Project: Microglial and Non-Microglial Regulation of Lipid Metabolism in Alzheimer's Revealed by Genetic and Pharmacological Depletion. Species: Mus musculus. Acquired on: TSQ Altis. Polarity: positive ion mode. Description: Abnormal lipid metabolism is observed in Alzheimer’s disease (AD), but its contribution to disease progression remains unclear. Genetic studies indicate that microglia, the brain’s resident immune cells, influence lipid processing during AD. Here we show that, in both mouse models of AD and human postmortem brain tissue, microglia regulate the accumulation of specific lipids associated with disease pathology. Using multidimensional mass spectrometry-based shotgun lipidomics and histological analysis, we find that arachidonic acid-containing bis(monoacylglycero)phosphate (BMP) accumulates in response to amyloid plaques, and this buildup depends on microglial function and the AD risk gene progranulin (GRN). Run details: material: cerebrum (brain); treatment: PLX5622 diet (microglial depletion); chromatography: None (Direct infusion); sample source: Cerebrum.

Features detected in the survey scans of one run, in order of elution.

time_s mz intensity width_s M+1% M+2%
66 612.2 2.5e5 10 - -
66 963.4 2.3e5 10 - -
66 981.4 2.2e5 40 - -
66 923.5 2.2e5 26 - -
66 994.7 2.1e5 39 - -
66 968.5 2.0e5 20 - -
66 642.9 2.0e5 6 - -
66 946.1 1.9e5 7 - -
66 960.6 1.9e5 14 - -
66 664.0 1.8e5 9 - -
67 689.5 4.0e5 8 - -
67 827.3 3.3e5 22 - -
67 846.2 3.2e5 5 - -
67 657.1 3.0e5 10 - -
67 895.3 2.7e5 38 - -
67 605.0 2.6e5 11 - -
67 926.7 2.3e5 10 - -
67 620.5 2.0e5 18 - -
67 876.1 2.5e5 18 84 -
67 924.2 2.5e5 12 69 -
67 977.9 2.3e5 5 86 -
67 927.5 2.2e5 20 - -
67 979.9 2.1e5 10 - -
67 652.7 2.1e5 10 - -
67 929.2 2.1e5 27 - -
67 987.1 2.0e5 33 - -
67 936.9 2.0e5 19 - -
67 974.1 1.8e5 15 - -
68 869.8 3.1e5 26 - -
68 687.5 2.7e5 24 - -
68 934.1 2.3e5 14 - -
68 887.8 2.3e5 14 - -
68 628.3 2.2e5 36 - -
69 826.1 3.0e5 8 - -
69 898.8 3.0e5 9 - -
69 943.5 2.6e5 13 - -
69 964.7 2.3e5 15 - -
69 938.6 2.3e5 14 - -
69 638.0 2.2e5 7 - -
69 992.7 2.1e5 17 - -
69 744.9 2.1e5 6 - -
69 888.4 1.9e5 10 - -
69 646.2 1.8e5 6 - -
70 876.7 2.7e5 24 - -
70 912.2 2.6e5 25 - -
70 941.6 2.5e5 15 - -
70 946.5 2.4e5 20 - -
70 648.9 2.2e5 7 - -
70 930.5 2.1e5 22 - -
70 909.3 1.9e5 21 - -
71 615.3 3.1e5 44 62 -
71 713.4 2.7e5 25 - -
71 631.9 2.4e5 10 - -
71 910.7 2.3e5 22 - -
71 924.5 2.1e5 14 - -
71 963.0 2.1e5 14 - -
71 921.1 1.7e5 7 - -
71 719.9 2.9e5 18 - -
71 893.3 2.1e5 11 - -
71 660.2 2.0e5 18 - -
72 891.5 2.6e5 35 - -
72 902.0 2.4e5 9 - -
72 982.6 2.2e5 18 - -
72 950.8 1.4e5 6 - -
73 914.9 3.9e5 20 69 -
73 980.4 2.3e5 27 - -
73 612.6 2.1e5 6 - -
73 932.7 1.8e5 18 - -
73 964.3 1.6e5 7 - -
74 925.7 2.4e5 9 - -
74 943.8 2.2e5 6 - -
74 889.5 2.1e5 25 - -
74 873.9 2.0e5 12 - -
74 945.2 1.9e5 6 - -
74 866.9 1.8e5 10 - -
74 974.7 1.8e5 9 - -
74 671.8 1.3e5 5 - -
75 828.3 4.1e5 14 - -
75 625.3 2.5e5 31 - -
75 643.4 2.3e5 10 - -
75 902.8 2.0e5 10 - -
75 935.2 1.9e5 16 - -
75 650.7 1.4e5 4 - -
75 731.2 4.8e5 11 - -
75 720.4 2.6e5 53 - -
75 903.5 2.2e5 13 - -
75 606.8 2.1e5 5 51 -
75 981.0 2.1e5 6 - -
75 639.0 1.8e5 9 - -
76 863.2 2.3e5 10 - -
77 947.7 2.7e5 24 - -
77 918.7 2.7e5 15 - -
77 988.5 2.6e5 18 - -
77 949.7 2.4e5 17 - -
77 968.2 2.1e5 5 - -
77 620.1 1.9e5 27 - -
77 656.7 1.7e5 16 - -
78 865.2 2.4e5 11 - -
78 990.0 2.2e5 18 - -
78 678.7 1.4e5 5 - -
